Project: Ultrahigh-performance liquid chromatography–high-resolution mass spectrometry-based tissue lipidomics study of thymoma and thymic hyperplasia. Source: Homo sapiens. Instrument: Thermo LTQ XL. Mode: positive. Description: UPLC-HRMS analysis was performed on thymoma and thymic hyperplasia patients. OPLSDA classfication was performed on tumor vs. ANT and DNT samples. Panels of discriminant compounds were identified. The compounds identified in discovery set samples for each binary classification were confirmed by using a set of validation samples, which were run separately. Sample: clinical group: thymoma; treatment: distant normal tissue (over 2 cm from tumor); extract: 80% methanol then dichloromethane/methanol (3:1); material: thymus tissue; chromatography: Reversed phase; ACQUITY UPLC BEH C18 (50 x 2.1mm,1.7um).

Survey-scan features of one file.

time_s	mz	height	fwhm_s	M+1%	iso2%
451	630.754	4.0e3	5	-	-
453	296.186	5.7e3	27	-	-
453	151.096	5.1e3	30	-	-
453	100.075	4.8e3	77	-	-
453	429.367	4.5e3	29	-	-
453	187.047	4.4e3	40	-	-
454	198.093	1.3e4	23	-	-
454	195.123	7.2e3	9	-	-
454	429.429	6.5e3	13	-	-
454	338.321	4.9e3	10	-	-
454	443.420	5.7e3	54	-	-
454	128.070	5.3e3	36	-	-
454	603.496	4.6e3	13	-	-
454	384.382	4.6e3	17	-	-
455	742.541	3.4e4	18	36	-
455	338.329	1.2e4	5	-	-
455	199.968	1.1e4	20	-	-
455	743.600	9.8e3	5	69	-
455	429.392	9.1e3	21	-	-
455	799.865	5.5e3	33	-	-
455	385.361	5.4e3	17	-	-
455	784.611	5.3e3	14	-	-
455	408.336	5.2e3	54	-	-
455	663.454	5.1e3	9	-	-
455	788.516	4.8e3	14	-	-
456	522.523	1.4e4	9	36	-
456	113.070	4.9e3	28	-	-
456	821.623	4.4e3	21	-	-
457	768.560	7.6e3	23	55	-
457	199.972	7.3e3	4	-	-
457	339.332	4.9e3	40	-	-
457	390.764	4.3e3	12	-	-
458	746.508	1.8e4	12	47	-
458	336.326	9.5e3	29	-	-
458	768.626	6.3e3	17	-	-
458	808.478	5.9e3	7	-	-
458	401.410	5.2e3	28	-	-
458	181.134	4.0e3	9	-	-
459	198.097	1.4e4	10	-	-
459	743.553	1.1e4	8	-	-
459	674.511	1.1e4	11	45	-
459	614.185	6.8e3	13	-	-
459	768.565	6.5e3	18	-	-
459	799.602	5.0e3	17	-	-
459	265.144	4.4e3	13	-	-
460	415.389	9.8e3	45	-	-
460	721.681	4.2e3	15	-	-
462	798.599	1.3e4	16	-	-
462	160.181	9.4e3	10	-	-
462	612.196	9.1e3	8	-	-
462	100.112	5.4e3	38	-	-
462	820.621	5.1e3	30	-	-
462	384.373	4.8e3	7	-	-
462	719.628	4.8e3	46	-	-
462	538.519	4.6e3	12	-	-
462	473.394	4.4e3	15	-	-
463	452.384	8.0e3	54	-	-
463	429.375	5.8e3	30	-	-
463	134.987	4.8e3	20	-	-
464	338.333	9.0e3	14	-	-
465	811.603	5.0e4	17	24	-
465	384.338	2.4e4	16	32	-
465	429.414	1.3e4	8	-	-
465	199.968	1.1e4	3	-	-
465	385.359	7.7e3	10	-	-
465	759.598	6.8e3	20	-	-
465	758.546	6.7e3	8	-	-
465	611.200	6.4e3	12	-	-
465	852.550	6.3e3	18	-	-
465	429.435	5.9e3	14	-	-
465	966.229	5.7e3	18	-	-
466	906.611	1.1e4	11	45	-
466	680.501	1.1e4	10	-	-
466	267.983	5.0e3	30	-	-
467	1001.790	1.1e4	12	-	-
468	685.435	2.5e4	12	45	12
468	764.572	1.9e4	12	50	-
468	736.542	1.7e4	9	56	-
468	754.536	8.2e3	9	-	-
468	551.311	7.1e3	6	-	-
468	383.335	5.5e3	22	-	-
469	701.409	2.2e4	12	41	-
469	582.508	1.8e4	11	26	-
469	198.095	1.4e4	16	-	-
469	731.490	1.2e4	11	49	-
469	1068.774	8.5e3	14	100	-
469	1091.849	7.3e3	11	76	-
469	607.375	7.1e3	8	-	-
469	694.496	6.9e3	8	-	-
469	429.428	5.6e3	14	-	-
469	380.316	5.1e3	75	-	-
469	722.525	5.0e3	11	-	-
469	552.304	4.8e3	14	-	-
469	744.555	4.6e3	15	-	-
470	1000.786	1.7e4	13	-	-
470	721.645	1.2e4	66	-	-
470	851.546	8.5e3	11	-	-
470	680.511	7.3e3	10	51	-
470	722.500	6.9e3	10	46	-
470	680.449	5.3e3	11	-	-
470	413.266	5.0e3	27	-	-
471	237.112	7.1e3	15	-	-
471	708.544	6.0e3	5	-	-
471	368.425	5.6e3	11	-	-
471	708.478	4.4e3	7	-	-
472	742.550	1.1e4	17	-	-
472	658.541	7.6e3	13	51	-
473	836.616	1.6e4	14	-	-
473	151.061	9.0e3	59	-	-
473	495.234	4.2e3	8	-	-
473	758.545	4.1e3	10	-	-
474	104.107	1.7e4	29	-	-
474	384.337	1.3e4	12	-	-
474	747.597	5.8e3	18	-	-
474	614.185	5.7e3	5	-	-
474	384.370	4.2e3	9	-	-
475	225.149	9.0e3	8	-	-
476	838.557	1.0e4	17	-	-
476	161.071	6.5e3	15	-	-
476	442.399	5.3e3	22	-	-
476	719.606	5.1e3	20	53	-
476	790.563	4.1e3	20	-	-
477	117.102	4.8e3	24	-	-
477	141.113	4.6e3	15	-	-
477	551.301	4.5e3	20	-	-
478	743.555	4.1e3	13	-	-
479	429.396	1.2e4	6	-	-
479	429.441	5.7e3	9	-	-
479	839.560	5.0e3	18	-	-
479	384.326	4.8e3	10	-	-
479	158.117	4.1e3	6	-	-
480	776.557	1.8e4	25	48	-
480	429.417	9.5e3	21	-	-
480	429.421	5.4e3	18	-	-
480	193.974	5.0e3	53	-	-
480	485.467	4.7e3	31	-	-
481	429.393	6.6e3	18	-	-
481	704.559	5.1e3	12	-	-
481	495.240	4.2e3	6	-	-
482	814.558	4.1e4	17	46	12
482	538.502	7.6e3	7	-	-
482	238.095	7.4e3	36	-	-
482	723.513	7.1e3	10	-	-
482	538.541	7.0e3	9	-	-
482	636.555	4.1e3	8	-	-
483	583.577	5.4e4	10	29	8
484	520.508	4.2e4	11	30	-
484	921.857	2.2e4	10	66	29
484	943.839	2.0e4	11	59	29
484	744.574	1.2e4	9	-	-
484	816.495	5.1e3	9	-	-
485	722.511	2.1e4	10	-	-
485	384.336	1.9e4	13	-	-
485	1098.014	1.6e4	7	78	-
485	576.474	1.2e4	9	52	-
485	1076.030	1.0e4	7	80	-
485	172.133	7.3e3	30	-	-
485	726.566	6.5e3	8	-	-
485	784.479	5.4e3	10	-	-
485	384.384	4.2e3	10	-	-
485	386.359	4.2e3	8	-	-
486	199.971	1.1e4	12	-	-
486	770.587	7.1e3	14	-	-
486	738.589	6.7e3	7	-	-
486	734.693	5.8e3	13	-	-
486	703.537	2.2e4	10	-	-
486	700.501	1.5e4	12	35	-
486	772.524	1.2e4	14	44	-
486	752.559	1.1e4	17	49	-
486	700.490	7.6e3	8	-	-
486	171.992	6.5e3	48	-	-
486	700.573	6.3e3	10	-	-
486	763.550	5.1e3	9	-	-
486	682.515	4.9e3	12	-	-
486	408.335	4.4e3	12	-	-
487	735.599	2.4e4	13	-	-
487	700.554	1.7e4	13	50	-
487	199.967	1.2e4	16	-	-
487	429.458	7.7e3	8	-	-
487	701.567	5.6e3	9	-	-
487	339.335	5.1e3	39	-	-
487	241.572	4.3e3	8	-	-
487	144.065	4.1e3	21	-	-
488	756.550	4.0e4	10	52	-
488	742.592	1.2e4	7	-	-
488	780.588	1.1e4	9	44	-
488	731.635	9.6e3	12	-	-
488	735.524	8.8e3	7	-	-
488	629.453	6.5e3	17	-	-
488	1117.909	6.4e3	8	-	-
488	445.400	5.9e3	11	-	-
488	199.962	5.2e3	7	-	-
488	384.378	4.6e3	16	-	-
489	384.337	1.6e4	10	-	-
489	183.645	1.2e4	13	-	-
489	384.364	1.1e4	8	-	-
489	818.522	1.0e4	6	-	-
489	724.546	8.7e3	13	-	-
490	734.599	5.6e4	11	-	-
490	734.638	2.6e4	9	28	-
490	734.501	1.8e4	11	45	-
490	734.477	1.4e4	7	33	-
490	609.527	1.3e4	20	-	-
490	753.587	8.4e3	12	-	-
490	734.457	8.2e3	10	-	-
490	384.372	7.8e3	26	-	-
490	966.273	6.7e3	8	-	-
490	183.896	5.7e3	13	-	-
490	850.536	5.4e3	11	-	-
490	384.322	5.2e3	9	-	-
490	613.479	4.9e3	17	-	-
490	573.445	4.7e3	18	-	-
490	198.019	4.2e3	7	-	-
490	762.522	4.1e3	4	-	-
491	734.513	2.0e4	7	46	-
491	734.665	1.1e4	10	-	-
491	748.527	1.0e4	14	-	-
491	734.472	9.2e3	8	-	-
491	386.761	8.1e3	12	-	-
491	730.539	7.0e3	11	70	-
491	174.128	6.5e3	20	-	-
491	735.627	6.3e3	11	-	-
491	757.591	6.2e3	11	-	-
491	734.810	4.4e3	7	-	-
492	799.603	5.4e3	19	-	-
493	760.619	4.6e4	5	-	-
494	728.551	5.6e4	14	17	-
494	768.551	7.5e3	16	-	-
494	759.072	5.2e3	5	-	-
494	719.579	4.8e3	8	-	-
495	798.598	1.2e4	17	-	-
495	760.774	8.4e3	10	-	-
495	760.339	7.8e3	8	-	-
495	769.555	6.7e3	13	-	-
495	944.552	4.5e3	8	-	-
496	564.534	4.7e4	10	29	-
496	793.555	3.4e4	11	17	-
496	760.750	1.7e4	6	-	-
496	760.436	1.3e4	16	54	-
496	760.418	1.2e4	13	79	-
496	760.457	1.2e4	13	90	-
496	760.428	1.0e4	9	91	-
496	906.611	4.3e3	5	-	-
496	720.556	4.3e3	20	-	-
497	760.637	4.2e4	11	46	-
497	760.669	2.5e4	13	45	-
497	760.681	2.5e4	14	49	-
497	760.500	2.4e4	12	69	30
497	760.474	2.0e4	12	38	-
497	760.486	1.8e4	14	69	-
497	760.465	1.3e4	12	90	-
497	761.668	1.3e4	13	-	-
497	760.361	1.2e4	11	154	-
497	760.394	1.1e4	11	156	-
497	761.701	9.7e3	15	-	-
497	760.281	7.1e3	9	148	-
497	618.405	6.6e3	8	-	-
497	190.274	5.9e3	10	-	-
497	241.566	5.3e3	8	-	-
497	761.229	4.2e3	9	-	-
497	283.548	4.1e3	13	-	-
497	761.262	4.0e3	8	-	-
498	798.539	2.3e4	12	50	-
498	760.378	1.0e4	6	70	-
498	760.385	9.7e3	14	172	-
498	771.573	9.7e3	8	68	-
498	1143.924	8.4e3	14	90	-
498	760.836	7.1e3	10	-	-
498	760.946	5.4e3	5	112	-
498	172.153	4.5e3	40	-	-
499	190.149	2.3e4	16	15	-
499	399.769	1.8e4	14	46	-
499	761.527	1.6e4	14	43	-
499	338.331	1.4e4	28	-	-
499	779.557	1.2e4	10	91	-
499	759.628	1.1e4	13	-	-
499	760.847	9.8e3	7	-	-
499	944.540	9.4e3	6	-	-
499	760.889	8.8e3	8	51	-
499	760.324	8.5e3	8	78	-
499	760.857	8.1e3	7	80	-
499	749.529	7.7e3	18	-	-
499	760.315	6.6e3	7	-	-
499	385.341	6.1e3	12	-	-
499	828.559	5.7e3	14	-	-
499	1159.851	5.0e3	5	-	-
499	174.055	4.1e3	10	-	-
499	199.967	1.8e4	24	-	-
499	734.551	1.6e4	10	-	-
499	761.496	1.1e4	12	-	-
499	273.494	1.1e4	10	-	-
499	190.400	1.0e4	15	-	-
499	338.334	1.0e4	6	-	-
499	799.860	9.1e3	34	-	-
499	761.464	8.7e3	11	-	-
499	810.533	8.7e3	12	49	-
499	916.543	6.7e3	16	-	-
499	839.561	5.3e3	11	-	-
499	315.516	5.2e3	21	-	-
499	849.561	5.0e3	16	-	-
499	761.385	4.6e3	7	155	-
499	198.016	4.6e3	19	-	-
499	524.644	4.3e3	26	-	-
500	760.687	2.2e4	6	49	-
500	760.712	1.7e4	15	56	-
500	876.552	1.6e4	8	43	-
500	760.730	1.3e4	15	55	-
500	844.536	1.0e4	16	77	-
500	761.484	9.0e3	13	-	-
500	763.030	6.7e3	8	-	-
500	760.866	6.4e3	9	100	-
500	760.272	5.4e3	14	-	-
500	198.178	5.2e3	19	-	-
500	780.561	5.1e3	10	-	-
500	494.565	4.4e3	20	-	-
500	792.382	4.3e3	22	-	-
501	761.614	5.1e4	14	29	-
501	832.580	3.1e4	11	45	-
501	760.643	2.4e4	12	47	37
501	198.098	2.2e4	17	-	-
501	760.703	1.6e4	12	61	-
501	429.455	1.0e4	12	-	-
501	812.630	8.6e3	7	-	-
501	735.598	6.5e3	8	-	-
501	804.568	5.9e3	7	-	-
501	424.777	5.3e3	13	-	-
501	797.085	5.0e3	6	-	-
502	738.543	2.1e4	12	47	-
502	848.556	9.5e3	18	-	-
502	199.968	9.1e3	9	-	-
502	202.653	7.8e3	13	-	-
502	205.086	7.0e3	7	-	-
502	767.576	4.3e3	11	-	-
503	655.469	1.9e4	9	34	-
503	760.488	1.3e4	10	-	-
503	573.445	8.7e3	7	-	-
503	810.520	8.2e3	13	-	-
503	966.270	6.9e3	12	-	-
503	761.730	6.7e3	7	-	-
503	618.414	5.6e3	12	-	-
503	732.554	4.2e3	10	-	-
503	138.091	4.0e3	27	-	-
504	810.579	3.8e4	7	-	-
504	783.636	1.1e4	17	49	-
504	770.621	9.0e3	11	-	-
504	199.971	7.5e3	6	-	-
504	810.508	5.9e3	11	-	-
504	760.975	4.5e3	5	-	-
504	241.570	4.5e3	14	-	-
505	760.623	4.4e4	8	-	-
505	761.544	1.5e4	9	-	-
505	810.662	8.9e3	15	53	-
505	1022.835	5.2e3	5	-	-
505	734.620	4.0e3	6	-	-
506	810.646	2.2e4	12	-	-
506	452.482	2.2e4	13	31	-
506	639.495	1.9e4	14	45	-
506	662.571	1.4e4	15	46	-
506	810.556	1.2e4	14	-	-
506	384.331	8.6e3	37	-	-
506	734.527	4.9e3	11	-	-
506	743.541	4.8e3	8	-	-
506	368.425	4.5e3	19	-	-
506	193.974	4.4e3	20	-	-
506	119.089	4.0e3	21	-	-
507	786.568	1.3e4	14	-	-
507	338.327	8.7e3	23	31	-
507	434.323	5.7e3	21	-	-
507	199.961	4.5e3	8	-	-
507	836.540	4.1e3	21	-	-
508	198.093	1.3e4	6	-	-
508	244.191	8.5e3	36	-	-
508	796.622	8.2e3	12	52	-
508	629.454	4.8e3	14	-	-
509	612.186	8.0e3	21	-	-
510	811.577	8.2e3	6	-	-
510	384.371	6.4e3	13	-	-
510	810.545	5.6e3	6	-	-
510	790.546	5.0e3	14	-	-
510	811.649	4.6e3	10	-	-
510	331.340	4.3e3	15	-	-
510	734.631	4.2e3	7	-	-
511	608.524	3.9e4	11	45	-
511	809.651	1.8e4	15	-	-
511	384.365	8.4e3	12	-	-
511	560.500	7.6e3	14	-	-
511	943.843	7.2e3	9	-	-
511	384.325	6.5e3	20	-	-
511	166.086	5.8e3	17	-	-
511	726.564	5.0e3	11	-	-
511	265.008	4.5e3	22	-	-
511	734.510	4.3e3	10	-	-
512	583.576	6.3e3	18	-	-
512	761.650	5.4e3	19	-	-
512	408.336	5.2e3	13	-	-
512	613.480	5.2e3	10	-	-
512	268.076	5.1e3	26	-	-
512	1047.795	5.1e3	23	-	-
512	485.467	5.1e3	16	-	-
512	752.544	4.8e3	6	-	-
